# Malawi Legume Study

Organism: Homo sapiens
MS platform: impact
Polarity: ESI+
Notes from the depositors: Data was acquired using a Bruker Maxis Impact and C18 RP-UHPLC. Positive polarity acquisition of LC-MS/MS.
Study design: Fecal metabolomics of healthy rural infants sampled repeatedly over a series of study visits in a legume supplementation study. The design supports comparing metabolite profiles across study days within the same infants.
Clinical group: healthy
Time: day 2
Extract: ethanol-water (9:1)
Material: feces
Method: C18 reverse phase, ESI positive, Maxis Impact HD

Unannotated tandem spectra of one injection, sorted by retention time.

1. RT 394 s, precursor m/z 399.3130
<mz_values>399.3087 85.0293 144.1043 360.1934 194.0381 397.3182 154.0048 235.9666 317.0779 341.2371 254.0592 263.9700 341.2779 362.0952 368.0042 396.3129 381.2390 209.1439 255.0187 355.2132 339.2569 367.1654 140.9746 187.0282 271.2104 340.2325 382.3363</mz_values>
<intensity_values>999 356 105 67 56 51 44 44 44 44 41 38 38 38 36 36 34 31 31 31 29 29 28 28 28 28 28</intensity_values>

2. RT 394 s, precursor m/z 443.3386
<mz_values>443.3387 440.2884 165.0726 226.0716 175.0330 84.0434 155.1045 165.0927 397.9072 85.0293 232.0388 333.1464 136.1140 145.0533 210.9457 133.1055 312.8828 132.0591 161.1287 441.1995 441.3190</mz_values>
<intensity_values>999 80 68 68 61 59 57 57 57 54 52 52 47 47 47 45 42 40 40 38 38</intensity_values>

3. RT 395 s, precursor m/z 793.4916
<mz_values>793.4965 747.4847 518.2675 749.4839 87.0430 788.6088 383.1073 790.5427 129.0422 317.9585 201.0340 748.4944 196.1005 458.2704 777.1415 203.1253 735.4340 300.9575 212.1038 278.9118 649.2141 89.0591 177.0441 466.7629 494.2715 695.0642 258.9130 327.3068 682.7771 760.3069 445.9577 435.2379 614.2161 727.1044 478.2480 496.8837</mz_values>
<intensity_values>999 163 110 110 107 107 87 87 84 84 82 82 79 79 79 76 76 73 65 65 65 62 62 62 62 62 59 59 59 59 56 53 53 53 51 51</intensity_values>

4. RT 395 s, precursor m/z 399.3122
<mz_values>399.3100 85.0288 128.9550 341.2650 378.0166 341.1953 133.0653 333.9589 366.7134 364.9886 117.9935 160.1203 370.2421 380.3170 210.0881 223.0768 324.1613 368.2921 163.0795 290.9521 295.1522 196.9442 270.9747 337.2064 285.1612 109.0697 144.1020 281.9675 237.9303 365.3413 397.7961 199.0743 235.8777 342.2785 397.2844</mz_values>
<intensity_values>999 251 39 35 35 33 29 29 29 27 26 25 25 25 24 23 23 23 22 22 22 20 20 20 19 18 18 18 17 17 17 16 16 16 16</intensity_values>

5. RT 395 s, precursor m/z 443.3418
<mz_values>443.3378 127.8670 279.2434 163.0364 130.0525 203.0551 441.3528 364.3335 349.7946 277.1894 207.1767 345.1836 165.0956 313.2360 210.9095 428.3693 107.0886 219.1369 350.8134</mz_values>
<intensity_values>999 47 47 42 38 34 34 33 31 30 27 27 25 25 23 23 22 22 22</intensity_values>

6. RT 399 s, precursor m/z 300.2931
<mz_values>300.2949 283.2621 282.2858 239.2463 121.1081 238.0703 282.9840 264.2456 128.1113 195.1732 123.1207 229.1386 109.0990 253.2610 266.8864 289.1700 81.0710 121.0696 263.2370 225.2220 265.2473 156.0955 173.1087 283.2906 80.9426 97.9725 164.9267 284.2772 167.1404 125.1355 99.0440</mz_values>
<intensity_values>999 105 75 62 49 46 44 41 39 39 38 38 37 33 33 33 31 31 31 30 30 27 27 27 26 26 26 26 24 23 22</intensity_values>

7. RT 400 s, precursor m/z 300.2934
<mz_values>300.2918 282.2896 284.2749 283.2695 126.0349 201.0912 81.0706 186.0833 171.1188 233.0359 159.1199 200.0981 110.1052 127.1119 95.0851 151.0887 217.0678 233.1468 245.2285 281.2521 86.1053 266.9134 195.0362 196.8438 240.1761 263.2363 283.1548</mz_values>
<intensity_values>999 139 126 114 101 101 98 98 95 95 82 79 76 70 66 66 66 66 63 63 60 60 57 57 57 57 54</intensity_values>

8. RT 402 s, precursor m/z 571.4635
<mz_values>371.2305 89.0584 133.0871 571.4642 313.2747 393.2481 553.4333 314.2795 371.1791 98.9857 525.8929 569.2370 104.1047 327.0779 569.3320 327.2044 221.1173 449.9280 261.0929 372.8778 377.2657 556.3431 133.0618 331.9520 213.0689 335.0737 372.2114 118.0378 184.0781 102.0767 302.2936 451.3062 466.2449 513.2497 147.0473 173.0224</mz_values>
<intensity_values>999 513 438 380 334 164 141 132 118 104 104 101 95 95 95 89 86 86 83 83 83 81 78 75 72 72 72 69 69 66 66 66 66 66 63 63</intensity_values>

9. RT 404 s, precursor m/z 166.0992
<mz_values>124.0864 166.0992 125.0841 148.0819 123.0818 121.0689 84.9606 150.0869 126.0720</mz_values>
<intensity_values>999 974 119 88 83 72 63 61 55</intensity_values>

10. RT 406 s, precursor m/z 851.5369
<mz_values>851.5417 848.5895 805.5254 847.5867 340.8978 87.0439 471.2974 528.9812 810.6337 849.4194 281.0726 809.2629 848.5430 300.0289 806.5223 203.1291 342.1554 510.1762 555.2509 180.0667 337.1125 528.3046 613.8046 88.0489 161.0722 186.1330 206.0802 224.1151 701.4915 748.4771 830.9943 117.0893 481.2354 493.2449 494.1954 632.0804</mz_values>
<intensity_values>999 110 81 72 68 64 58 58 56 56 54 54 54 50 50 48 46 46 46 42 42 42 42 41 41 41 41 41 41 41 41 39 39 39 39 39</intensity_values>

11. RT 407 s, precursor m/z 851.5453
<mz_values>851.5436 805.5272 799.4762 806.5305 728.4542 184.0786 395.1679 381.9510 848.5429 285.9382 400.2795 538.0688 690.4921 280.9927 355.1699 118.0934 183.0688 258.1351 280.1701 322.9918 443.1818 496.1570 497.1707 619.2761 744.9999 849.6039 444.2372 198.9686 329.2034 533.3287 748.4830 842.8738 185.0400 313.1634 391.8840 531.0557</mz_values>
<intensity_values>999 114 71 68 66 62 59 55 55 52 52 52 52 50 50 48 48 48 48 48 48 48 48 48 48 48 46 43 43 43 43 43 41 41 41 41</intensity_values>

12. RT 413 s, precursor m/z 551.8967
<mz_values>184.0751 117.0888 175.1364 186.1270 109.1020 140.0719 369.3385 367.3132 378.2725 226.9540 244.1710 199.1496 483.9562 122.9718 139.1444 240.9890 358.9875 359.2898 393.2558 499.7668 549.3149 291.1320 368.2744 447.2396 536.3713 165.0551 204.1755 550.3865 287.0020 349.2593 241.0263 371.2427 381.0865</mz_values>
<intensity_values>999 730 717 615 577 538 371 359 359 346 346 333 333 320 320 320 320 320 320 320 320 307 307 307 295 282 282 282 269 269 256 256 256</intensity_values>

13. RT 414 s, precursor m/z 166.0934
<mz_values>124.0887 148.0883 84.0447 149.0859 123.1029 84.9612 149.1067 108.0440 149.0595 162.0069 125.0792</mz_values>
<intensity_values>999 370 255 179 123 119 119 106 89 77 68</intensity_values>

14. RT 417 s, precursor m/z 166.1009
<mz_values>124.0879 166.0993 84.9576 125.0749 125.0952 150.0650 109.0005 126.0833 149.0705 162.0133 84.0466</mz_values>
<intensity_values>999 933 215 129 102 72 69 60 57 54 51</intensity_values>

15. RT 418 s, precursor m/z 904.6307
<mz_values>904.6332 87.0448 169.0380 656.2809 667.8171 699.0318 317.0583 330.9686 584.2579 515.3266 496.9147 542.7313 759.5670 842.0742 242.1107 529.2561 863.5624 340.1087 351.8704 667.1461 770.0422 140.0119 427.2375 891.6183 414.8052 359.1882 860.0207 323.0630 523.1051 538.3555 563.9561 418.8126 435.2450 550.1232 661.7733 698.3295</mz_values>
<intensity_values>999 410 236 202 180 180 168 168 157 152 140 140 140 140 135 135 135 129 129 129 129 123 123 123 118 112 112 107 107 107 107 95 95 95 95 95</intensity_values>

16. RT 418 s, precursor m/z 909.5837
<mz_values>909.5847 905.6369 864.5712 906.6458 863.5859 481.0004 253.9401 901.0827 907.6360 679.1741 816.3666 242.9235 872.5219 387.2405 140.0681 212.1424 351.0306 431.3236 514.4144 864.3018 373.2374 615.8082 637.8887 283.0227 318.0663 153.0915 428.4988 578.9037 894.5491 257.1293 652.8155 754.0495 837.1302 869.4841 881.5712 158.9850</mz_values>
<intensity_values>999 166 105 97 95 58 50 50 47 45 39 36 36 34 33 33 33 33 33 33 31 31 31 30 30 28 28 28 28 27 27 27 27 27 27 25</intensity_values>

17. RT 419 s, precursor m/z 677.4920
<mz_values>538.5372 536.5441 675.5640 539.5404 378.2947 546.5110 286.9205 538.4915 540.5195 168.0429 262.1018 537.5507 358.9834 471.9458 464.7891 181.1982 383.2595 628.6182 83.0816 146.9799 226.9521 415.9645 421.6865 365.1403 659.8384 675.1367 600.8672 621.1165 396.0190 674.7315 256.2543 340.1167 451.1270 461.8981 470.9097 337.1015</mz_values>
<intensity_values>999 957 937 894 874 687 666 645 645 583 583 583 562 562 541 520 500 500 478 478 478 478 478 458 458 458 437 437 416 416 395 395 395 395 395 375</intensity_values>

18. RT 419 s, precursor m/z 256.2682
<mz_values>256.2665 237.2200 88.0790 115.1180 141.1714 219.2186 165.9743 249.1492 126.0549 162.1180 149.1327 139.1150 95.0860 171.9920 98.1036 128.1086 109.1039 111.0773 220.2103 123.1180</mz_values>
<intensity_values>999 129 95 93 85 85 83 77 72 70 67 65 62 62 57 54 52 52 49 41</intensity_values>

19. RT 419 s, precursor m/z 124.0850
<mz_values>124.0888 107.0604 84.0558 84.0450</mz_values>
<intensity_values>999 27 18 16</intensity_values>

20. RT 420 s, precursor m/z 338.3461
<mz_values>338.3445 325.2298 269.1198 293.1929 336.2140 90.9741 177.1685 107.0852 157.1065 321.3212 308.9088 84.0810 170.1549 240.2310 254.2855 336.2874 292.3111 322.3207</mz_values>
<intensity_values>999 163 112 112 107 103 103 98 98 98 93 89 89 89 89 84 75 75</intensity_values>

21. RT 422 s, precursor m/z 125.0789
<mz_values>83.0625</mz_values>
<intensity_values>999</intensity_values>

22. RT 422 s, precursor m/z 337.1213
<mz_values>236.1764 123.0867 259.0829 335.1788 121.1039 149.0238 219.2242 111.0460 267.0580 83.0796 251.1190 277.1363 163.1490 161.0600 278.3381 295.1417 303.3028 335.2227</mz_values>
<intensity_values>999 964 964 964 931 931 931 861 827 792 792 792 758 723 723 655 551 551</intensity_values>

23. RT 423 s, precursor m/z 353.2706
<mz_values>353.2703 313.2945 315.2967 331.3098 179.0745 264.2714 223.0968 186.0082 247.0645 148.0871 184.0698 193.0877 351.2388 338.3246 97.0980 307.2955 351.3059 296.2660 203.0698</mz_values>
<intensity_values>999 91 80 80 63 58 54 50 50 45 45 45 45 43 41 41 41 39 35</intensity_values>

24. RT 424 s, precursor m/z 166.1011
<mz_values>124.0884 166.0980 83.0596 125.0805 148.0914 125.0624 125.1125 149.0326</mz_values>
<intensity_values>999 516 151 122 105 63 52 42</intensity_values>

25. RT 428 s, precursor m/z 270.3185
<mz_values>270.3211 228.2429 230.7328 165.0983 135.0027 140.9033 192.0011 209.1605 230.1427 148.0877</mz_values>
<intensity_values>999 99 92 89 80 71 71 71 71 52</intensity_values>

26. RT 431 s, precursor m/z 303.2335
<mz_values>303.2326 107.0677 208.0196 86.0949 148.9371 113.0591 242.2925 76.9112 249.1495 169.9820 124.0768</mz_values>
<intensity_values>999 52 48 45 45 43 39 37 37 32 30</intensity_values>

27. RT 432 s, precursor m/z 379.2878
<mz_values>379.2885 337.2134 182.1142 179.1000 169.0398 377.3202 123.1187 203.1832 226.9678 243.1402 340.2926 360.3206 189.0037 191.0716 260.8708 361.1719 137.0960 241.1474 377.2551 211.0402 293.1374 361.3527</mz_values>
<intensity_values>999 84 61 59 56 56 48 48 38 38 38 36 35 35 33 33 31 30 28 26 26 26</intensity_values>

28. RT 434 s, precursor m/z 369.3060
<mz_values>369.3048 213.0181 367.3317 158.9670 189.1633 367.2293 133.0957 310.3019 166.0948 181.0959 268.2684 163.1394 367.4248 205.1344 86.0592 159.1186 241.1436 247.1701 236.0727 248.9800 257.8286 328.3195 347.9353 148.0487 327.1644</mz_values>
<intensity_values>999 82 82 80 72 72 70 67 60 60 60 57 57 55 52 52 52 52 45 45 45 45 45 40 40</intensity_values>

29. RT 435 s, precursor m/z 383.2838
<mz_values>383.2820 201.1108 145.0841 165.1631 362.1061 179.1039 87.9984 375.8396 262.1635 310.1597 194.0951 97.0655 202.0297 300.0753 177.0932 252.9147 325.1796 154.0955 381.3247 123.0344 326.3012</mz_values>
<intensity_values>999 97 87 84 82 69 67 67 64 62 59 57 57 55 52 52 52 50 47 45 45</intensity_values>

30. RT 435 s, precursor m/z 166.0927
<mz_values>124.0889 149.0919 148.0893 83.0631 84.0443 151.0639 125.0897 84.9613</mz_values>
<intensity_values>999 126 96 88 82 82 66 55</intensity_values>

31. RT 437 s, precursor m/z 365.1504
<mz_values>226.9532 363.1732 191.0188 349.2603 109.1001 347.1481 275.9571 279.2761 97.0637 208.0992 322.1738 158.9665 226.0314 218.1229 325.0326 90.9783 114.9608 163.0813 248.9599 295.1775 321.1153 151.0141 252.8647 325.2027</mz_values>
<intensity_values>999 819 671 524 475 475 458 458 442 377 377 360 360 344 344 295 295 278 278 278 278 262 262 262</intensity_values>

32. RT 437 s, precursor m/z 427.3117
<mz_values>427.3088 425.2986 325.2540 311.2950 259.1429 365.1753 368.3069 367.2840 425.3385 85.0263 298.2029 134.0732 341.9281 376.3247 115.0739 424.3627 425.2109 226.9440 141.0760 135.0170 358.9731 370.2290 277.1977 315.1111 288.9269 324.3448 194.1197 195.9700 354.2335 377.1423</mz_values>
<intensity_values>999 117 112 104 89 89 89 86 84 81 74 68 68 66 61 61 61 58 56 53 53 53 51 48 46 46 43 43 43 41</intensity_values>

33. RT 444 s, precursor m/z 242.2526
<mz_values>167.1513 213.9835 195.9737 79.0542 80.9472 140.9531 187.1046 107.9633 91.0580 216.1261</mz_values>
<intensity_values>999 944 833 777 583 583 555 527 500 500</intensity_values>

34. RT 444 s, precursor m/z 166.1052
<mz_values>124.0889 125.0978 125.0590 126.0158 83.0607 94.0682 107.0618 149.0690 126.0658 84.9598</mz_values>
<intensity_values>999 93 85 56 54 54 52 52 50 46</intensity_values>

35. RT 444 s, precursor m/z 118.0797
<mz_values>94.9441</mz_values>
<intensity_values>999</intensity_values>

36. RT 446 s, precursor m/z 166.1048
<mz_values>124.0888 148.0876 80.9444 125.0700 81.0408 125.0864 138.1046 151.0117 93.0434 83.0625</mz_values>
<intensity_values>999 471 264 245 206 193 193 148 135 122</intensity_values>

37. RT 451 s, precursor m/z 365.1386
<mz_values>365.1394 158.9661 90.9782 335.3004 124.0833 363.2160 307.1446 101.0640 83.0490 123.0836 363.1582 326.1525 308.1508</mz_values>
<intensity_values>999 165 123 103 85 80 73 68 60 60 60 58 48</intensity_values>

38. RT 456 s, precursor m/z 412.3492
<mz_values>412.3477 339.3125 282.2820 302.2866 410.4748 320.3037 321.3142 282.2485 113.1018 283.2881 282.1307 98.1051 122.9119 272.2631 249.2633 265.2894 326.9230 107.0873 366.4080 410.4230 216.9266 290.2908 308.3225 310.3189 89.0741 168.0657 172.0792 338.3177 346.2198 267.1424 299.1575 376.1880 126.0914 253.2898 308.3007 359.3154</mz_values>
<intensity_values>999 156 141 123 123 121 118 111 101 86 83 81 81 78 75 75 75 70 63 60 58 58 55 55 53 53 53 53 53 50 50 48 43 43 43 43</intensity_values>

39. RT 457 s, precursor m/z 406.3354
<mz_values>406.3362 184.0749 360.3400 273.1886 184.0059 125.0983 233.2408 195.1317 404.3271 362.3083 135.0040 174.0150 339.2288</mz_values>
<intensity_values>999 248 213 108 105 87 82 76 61 58 52 52 50</intensity_values>

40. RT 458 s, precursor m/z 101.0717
<mz_values>101.0719 100.1091 101.1331 101.0421 101.1143</mz_values>
<intensity_values>999 165 94 76 53</intensity_values>
